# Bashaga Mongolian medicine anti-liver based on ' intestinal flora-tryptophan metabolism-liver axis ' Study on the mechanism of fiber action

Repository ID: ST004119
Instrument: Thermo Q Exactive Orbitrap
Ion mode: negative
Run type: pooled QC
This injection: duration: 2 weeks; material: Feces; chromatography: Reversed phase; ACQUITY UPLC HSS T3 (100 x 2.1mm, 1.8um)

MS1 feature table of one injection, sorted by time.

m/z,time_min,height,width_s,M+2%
406.2684,5.57,2.3e4,13,-
449.3272,5.61,4.4e5,22,-
681.1292,5.61,1.3e5,6,-
463.3430,5.61,1.0e5,15,-
513.3430,5.61,8.7e4,13,-
533.2042,5.61,6.3e4,11,-
349.2021,5.61,5.7e4,9,-
541.2834,5.61,4.7e4,13,-
396.7882,5.61,3.6e4,20,-
401.0875,5.61,3.3e4,15,-
134.0348,5.61,3.1e4,48,-
122.0347,5.61,2.9e4,20,-
553.3744,5.61,2.9e4,28,-
239.7600,5.61,2.6e4,15,-
404.8463,5.61,2.5e4,15,-
465.3217,5.65,1.6e5,11,-
349.2382,5.65,1.1e5,13,-
386.2911,5.65,7.1e4,15,-
529.2836,5.65,6.8e4,13,-
259.1913,5.65,4.6e4,7,-
585.4001,5.65,3.7e4,22,-
180.8302,5.65,3.2e4,15,-
132.0555,5.65,2.8e4,17,-
489.2858,5.65,2.7e4,15,-
439.2699,5.65,2.4e4,19,-
533.3115,5.65,2.0e4,9,-
485.3271,5.68,4.1e5,13,-
339.1998,5.68,3.1e5,87,-
371.1532,5.68,2.9e5,9,-
387.2541,5.68,2.4e5,9,-
361.2053,5.68,1.3e5,11,-
497.3488,5.68,1.2e5,17,-
363.2541,5.68,1.1e5,9,-
413.1632,5.68,8.2e4,9,-
643.3232,5.68,7.5e4,11,-
207.1384,5.68,6.4e4,9,-
203.7984,5.68,5.7e4,26,-
381.2264,5.68,5.1e4,15,-
401.1999,5.68,4.7e4,20,-
567.2992,5.68,4.6e4,9,-
325.1841,5.68,4.5e4,15,-
535.3272,5.68,3.5e4,20,-
355.2490,5.68,3.3e4,22,-
501.2864,5.68,3.0e4,19,-
192.9320,5.68,2.9e4,82,-
466.3001,5.68,2.8e4,15,-
117.0180,5.68,2.7e4,45,-
163.8458,5.68,2.5e4,24,-
482.2870,5.72,5.3e5,9,-
748.3880,5.72,3.5e5,6,-
495.2786,5.72,1.9e5,13,-
383.2416,5.72,1.5e5,15,-
539.3043,5.72,1.4e5,13,-
369.1734,5.72,1.3e5,13,-
415.1788,5.72,9.0e4,13,-
419.2916,5.72,7.1e4,17,-
505.3170,5.72,6.7e4,11,-
325.1656,5.72,6.6e4,11,-
351.1846,5.72,6.0e4,15,-
377.1998,5.72,4.9e4,11,-
351.2308,5.72,4.9e4,6,-
197.7977,5.72,4.7e4,67,-
218.8678,5.72,4.6e4,13,-
359.2261,5.72,4.1e4,15,-
492.3418,5.72,3.3e4,54,-
494.3562,5.72,2.3e4,13,-
569.3132,5.72,2.3e4,13,-
437.2909,5.76,4.6e5,13,-
459.2736,5.76,1.4e5,20,-
293.2122,5.76,1.3e5,9,-
537.2156,5.76,1.2e5,9,-
583.1975,5.76,9.2e4,22,-
551.2601,5.76,7.1e4,22,-
281.1758,5.76,3.7e4,24,-
363.8760,5.76,2.9e4,24,-
495.3331,5.79,1.0e5,35,-
317.1392,5.79,7.7e4,7,-
285.9517,5.79,3.6e4,37,-
391.1621,5.79,3.3e4,11,-
163.9126,5.79,2.8e4,13,-
536.3228,5.83,4.9e5,7,-
487.1739,5.83,2.2e5,9,-
600.1879,5.83,1.3e5,7,-
541.3162,5.83,1.2e5,13,-
505.3537,5.83,1.0e5,13,-
568.2498,5.83,8.1e4,13,-
621.4005,5.83,7.7e4,7,-
671.3493,5.83,7.6e4,9,-
552.1270,5.83,7.0e4,13,-
783.5766,5.83,4.6e4,11,-
414.1703,5.83,2.9e4,11,-
487.3431,5.86,3.7e5,11,-
491.2101,5.86,2.1e5,15,-
427.1793,5.86,2.1e5,6,-
287.2228,5.86,1.2e5,11,-
573.2519,5.86,1.1e5,9,-
417.2283,5.86,9.3e4,13,-
554.1241,5.86,6.9e4,7,-
211.1334,5.86,6.8e4,26,-
534.1922,5.86,5.7e4,11,-
